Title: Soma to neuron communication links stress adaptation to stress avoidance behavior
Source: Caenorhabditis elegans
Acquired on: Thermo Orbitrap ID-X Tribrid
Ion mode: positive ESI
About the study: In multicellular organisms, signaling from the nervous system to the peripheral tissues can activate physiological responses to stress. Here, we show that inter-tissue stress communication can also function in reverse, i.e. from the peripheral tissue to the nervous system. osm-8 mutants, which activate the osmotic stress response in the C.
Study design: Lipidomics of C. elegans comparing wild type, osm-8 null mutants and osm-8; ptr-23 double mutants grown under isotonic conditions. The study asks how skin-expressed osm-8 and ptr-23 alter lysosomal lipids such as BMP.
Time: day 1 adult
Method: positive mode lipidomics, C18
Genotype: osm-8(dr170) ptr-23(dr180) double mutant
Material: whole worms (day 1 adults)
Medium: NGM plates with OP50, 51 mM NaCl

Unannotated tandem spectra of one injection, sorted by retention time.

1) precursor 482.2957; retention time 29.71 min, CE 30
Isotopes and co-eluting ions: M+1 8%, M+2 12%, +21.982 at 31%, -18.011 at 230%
m/z	rel_int
56.0687	73
67.0275	72
89.0522	69
115.0758	100
214.1382	73

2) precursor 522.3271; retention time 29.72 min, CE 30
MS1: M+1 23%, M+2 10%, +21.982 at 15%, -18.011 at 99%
m/z	rel_int
56.6716	52
66.5382	54
71.9240	53
88.1121	100
112.7052	53
140.5321	65
140.6182	55
167.2865	55

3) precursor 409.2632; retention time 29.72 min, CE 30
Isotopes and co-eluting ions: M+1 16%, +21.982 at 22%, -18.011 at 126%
m/z	rel_int
55.0259	100
93.8641	77
296.1036	90
370.7098	99

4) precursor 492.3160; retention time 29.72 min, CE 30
m/z	rel_int
65.9301	96
71.9143	82
88.1122	90
95.9141	92
101.0598	100
222.2732	98
399.4530	99

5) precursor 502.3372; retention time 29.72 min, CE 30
m/z	rel_int
58.5386	49
63.7565	47
88.1119	100
116.9989	63
153.1896	53

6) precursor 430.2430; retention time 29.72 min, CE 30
m/z	rel_int
52.9356	34
54.7541	33
88.1120	100
107.0854	35
116.5688	33
237.3289	40

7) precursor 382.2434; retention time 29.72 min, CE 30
m/z	rel_int
56.1487	84
57.2716	95
62.0077	85
82.4680	89
197.0034	92
321.1724	100

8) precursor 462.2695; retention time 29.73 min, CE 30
m/z	rel_int
59.9377	33
88.1121	100
97.0646	32
99.0438	43
113.0593	31
134.8206	28
400.1516	31

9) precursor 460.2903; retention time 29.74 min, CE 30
m/z	rel_int
85.9089	65
88.1122	75
119.0852	100
440.9623	60

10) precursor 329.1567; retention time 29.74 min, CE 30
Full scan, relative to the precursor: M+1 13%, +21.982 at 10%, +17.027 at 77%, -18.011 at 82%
m/z	rel_int
248.6548	94
255.1208	100
304.3982	93

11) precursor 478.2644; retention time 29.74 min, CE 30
m/z	rel_int
88.1121	100
99.0439	97
101.8805	54
137.9587	53
259.1034	60
414.2852	49
455.0384	58

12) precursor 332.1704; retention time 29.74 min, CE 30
m/z	rel_int
50.6776	50
54.1226	52
67.4340	54
105.3755	62
110.2316	49
113.0591	68
169.0858	100

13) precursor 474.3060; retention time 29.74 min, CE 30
m/z	rel_int
53.5775	43
54.2328	48
88.1120	100
186.9596	47
197.7237	46
202.0516	61
222.4557	50

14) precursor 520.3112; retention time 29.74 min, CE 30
m/z	rel_int
75.8753	64
97.0648	100
100.1400	61
115.0746	73
130.0537	61
248.2104	67

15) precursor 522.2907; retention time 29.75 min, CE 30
m/z	rel_int
57.6153	41
64.7158	48
66.1807	44
97.0649	56
99.0437	100
123.0797	56
128.5715	50
144.2867	50

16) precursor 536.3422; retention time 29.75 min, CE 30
m/z	rel_int
99.0443	100
285.2382	89
358.2363	79
361.1092	87

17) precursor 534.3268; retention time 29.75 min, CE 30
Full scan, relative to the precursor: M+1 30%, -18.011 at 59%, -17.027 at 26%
m/z	rel_int
59.0604	100
71.6968	65
75.4419	63
103.7838	73
160.4568	64
167.4241	65
194.7307	61
251.3445	65
397.8458	67
412.2052	68

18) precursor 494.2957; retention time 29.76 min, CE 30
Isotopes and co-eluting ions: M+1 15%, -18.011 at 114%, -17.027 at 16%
m/z	rel_int
97.0643	100
99.0440	85
182.0655	71
466.0272	74

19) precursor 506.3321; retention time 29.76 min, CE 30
m/z	rel_int
88.1117	100
97.0648	55
99.0439	50
123.0798	47
232.8695	38
390.2046	47

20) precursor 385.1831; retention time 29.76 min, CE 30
m/z	rel_int
54.9919	65
56.2391	67
97.0644	100
110.2148	58
121.2197	59
137.3980	68
237.4111	60
276.3846	67

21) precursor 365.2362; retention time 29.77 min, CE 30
m/z	rel_int
104.9925	100
123.8753	91
157.9609	86
248.3011	83
350.2321	78

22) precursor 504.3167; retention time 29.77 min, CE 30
m/z	rel_int
88.1120	100
99.1253	35
123.0798	60
169.0874	38
230.2365	40
349.1402	38

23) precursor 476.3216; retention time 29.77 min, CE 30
m/z	rel_int
74.0962	50
88.1120	100
98.9584	55
115.0745	62
124.0854	50

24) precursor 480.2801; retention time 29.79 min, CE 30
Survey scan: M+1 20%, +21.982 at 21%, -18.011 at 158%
m/z	rel_int
58.2050	77
98.7712	83
117.0716	93
133.4303	100

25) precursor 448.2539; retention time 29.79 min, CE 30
m/z	rel_int
88.1119	100
92.6542	19
113.0596	25
169.0856	22

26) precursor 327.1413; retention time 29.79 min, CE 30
m/z	rel_int
113.8585	93
188.4100	100
207.0914	81
217.2796	86

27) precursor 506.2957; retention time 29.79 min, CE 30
m/z	rel_int
56.9575	41
59.0603	45
88.1120	100
97.0642	81
99.0439	100

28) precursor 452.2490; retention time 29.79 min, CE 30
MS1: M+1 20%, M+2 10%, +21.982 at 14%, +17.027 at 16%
m/z	rel_int
66.1967	100
81.0332	95
178.1318	94
234.7328	99

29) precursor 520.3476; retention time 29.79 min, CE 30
m/z	rel_int
59.0605	74
74.0490	57
77.0247	51
88.1119	100
97.0648	62
459.7055	53
504.3878	54

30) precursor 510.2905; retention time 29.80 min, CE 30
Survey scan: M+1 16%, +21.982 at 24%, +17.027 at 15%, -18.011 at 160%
m/z	rel_int
54.1947	81
77.9489	100
88.1125	80

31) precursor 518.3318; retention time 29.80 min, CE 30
m/z	rel_int
57.9841	57
74.0964	70
88.1119	100
210.7909	62
243.1501	55
266.7196	64
268.9095	59
339.0063	58

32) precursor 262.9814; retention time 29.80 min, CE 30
m/z	rel_int
61.9672	21
79.2707	21
104.9919	100
183.3472	20
242.2077	20

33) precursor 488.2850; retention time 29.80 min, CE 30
m/z	rel_int
58.8395	34
59.0605	49
88.1121	100
121.4539	33

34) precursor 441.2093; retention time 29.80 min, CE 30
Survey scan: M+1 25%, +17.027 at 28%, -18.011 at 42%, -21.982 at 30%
m/z	rel_int
51.4046	85
57.6187	100
95.7661	96
101.9293	84
145.7276	87
359.8340	94
376.4035	92

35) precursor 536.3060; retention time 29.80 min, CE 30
m/z	rel_int
115.0753	88
142.0233	79
196.7883	80
399.6858	100
456.3659	91

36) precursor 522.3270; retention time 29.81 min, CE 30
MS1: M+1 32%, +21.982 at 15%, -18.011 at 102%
m/z	rel_int
70.8942	61
71.0488	61
88.1122	100
97.0656	61
99.0435	83

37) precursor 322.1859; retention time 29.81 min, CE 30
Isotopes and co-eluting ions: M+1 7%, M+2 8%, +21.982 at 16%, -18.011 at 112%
m/z	rel_int
57.0337	100
103.6028	84
134.2943	84
151.6659	90
180.1927	86
279.9164	88

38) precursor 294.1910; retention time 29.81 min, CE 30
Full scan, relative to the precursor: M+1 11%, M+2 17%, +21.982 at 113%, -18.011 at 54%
m/z	rel_int
80.1296	100
83.9436	73
236.3940	79
258.3420	86

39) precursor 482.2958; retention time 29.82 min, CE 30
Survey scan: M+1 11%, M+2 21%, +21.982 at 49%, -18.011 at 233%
m/z	rel_int
52.9694	79
58.4731	87
99.0441	100
132.7773	74
142.3100	78
183.4475	86
220.3921	78
435.1224	84

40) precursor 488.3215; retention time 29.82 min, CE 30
m/z	rel_int
61.7436	36
88.1121	100
118.9327	38
277.1047	37

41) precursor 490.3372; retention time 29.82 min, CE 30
m/z	rel_int
59.0603	60
85.0647	58
88.1120	100
100.0668	47
257.7532	48
337.2803	46
345.4290	48

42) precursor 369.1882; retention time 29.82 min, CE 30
m/z	rel_int
123.0804	100
130.8929	87
131.0764	81
153.9908	92
175.8252	79
202.1997	82

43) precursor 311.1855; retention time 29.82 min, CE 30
m/z	rel_int
75.7224	99
88.1415	88
145.9935	83
154.6620	84
185.2987	100

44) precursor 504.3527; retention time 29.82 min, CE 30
m/z	rel_int
59.0601	48
88.1121	100
115.0757	37
123.0805	47
193.1222	36
411.4953	39

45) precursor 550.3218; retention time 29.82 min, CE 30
m/z	rel_int
72.9019	99
97.0648	91
104.7772	84
136.5545	90
200.7094	100

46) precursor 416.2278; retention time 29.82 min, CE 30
m/z	rel_int
64.0081	37
88.1120	100
134.9314	35
360.3859	36

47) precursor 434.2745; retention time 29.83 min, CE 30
m/z	rel_int
66.0608	35
74.0963	100
88.1120	61
99.0444	43
100.0090	32

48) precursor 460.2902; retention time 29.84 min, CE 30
m/z	rel_int
74.0963	51
88.1120	75
97.0636	50
102.1275	75
119.0855	100
122.0680	49

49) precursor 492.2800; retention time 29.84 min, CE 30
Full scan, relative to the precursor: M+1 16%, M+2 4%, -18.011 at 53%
m/z	rel_int
59.0603	57
74.0962	100
88.1118	92
97.0647	72
113.0592	84
123.0807	79
169.0864	69
448.2117	61

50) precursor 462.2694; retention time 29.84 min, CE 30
m/z	rel_int
88.1119	100
97.0646	44
161.8959	31
188.0542	32
188.0971	40
212.0036	31

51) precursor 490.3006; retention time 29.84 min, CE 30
m/z	rel_int
76.9808	28
88.1119	100
159.1759	23
196.2290	29
316.3172	27

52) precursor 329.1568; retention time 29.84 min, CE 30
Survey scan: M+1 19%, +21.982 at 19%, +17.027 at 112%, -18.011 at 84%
m/z	rel_int
54.5382	82
56.1883	75
57.2900	82
72.4472	83
100.3304	81
255.1219	100
278.6604	98

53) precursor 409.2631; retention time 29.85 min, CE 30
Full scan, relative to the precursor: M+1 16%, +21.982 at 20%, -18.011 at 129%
m/z	rel_int
76.2479	87
83.8448	86
85.2201	93
89.5479	93
122.6254	88
131.4101	89
151.8984	100
198.4997	91
229.9531	85

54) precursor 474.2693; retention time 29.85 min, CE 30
m/z	rel_int
59.0604	100
88.1119	84
94.0323	66
97.3062	74
125.5674	69
167.3155	76
183.2778	80
355.4841	80

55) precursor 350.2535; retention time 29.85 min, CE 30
m/z	rel_int
57.0336	91
73.7073	89
94.1455	86
176.5634	80
296.0645	100

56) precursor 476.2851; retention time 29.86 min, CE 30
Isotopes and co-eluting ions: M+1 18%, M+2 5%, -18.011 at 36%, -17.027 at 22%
m/z	rel_int
60.0808	78
74.0964	91
88.1122	100
95.0853	79
102.1280	88

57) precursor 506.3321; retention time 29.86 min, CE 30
m/z	rel_int
88.1121	100
97.0645	72
99.0436	67
302.7059	44

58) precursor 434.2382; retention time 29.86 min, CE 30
m/z	rel_int
59.0604	52
74.0964	100
88.1117	84
123.0809	63
131.0699	63
157.0856	55

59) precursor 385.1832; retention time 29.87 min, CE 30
m/z	rel_int
82.0192	74
97.0648	100
109.0651	88
123.0422	99
129.1524	66
129.8634	69
271.8385	73

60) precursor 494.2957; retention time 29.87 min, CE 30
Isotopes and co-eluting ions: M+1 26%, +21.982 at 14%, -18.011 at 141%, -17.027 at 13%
m/z	rel_int
57.0336	92
111.0799	96
120.1107	86
323.3727	100
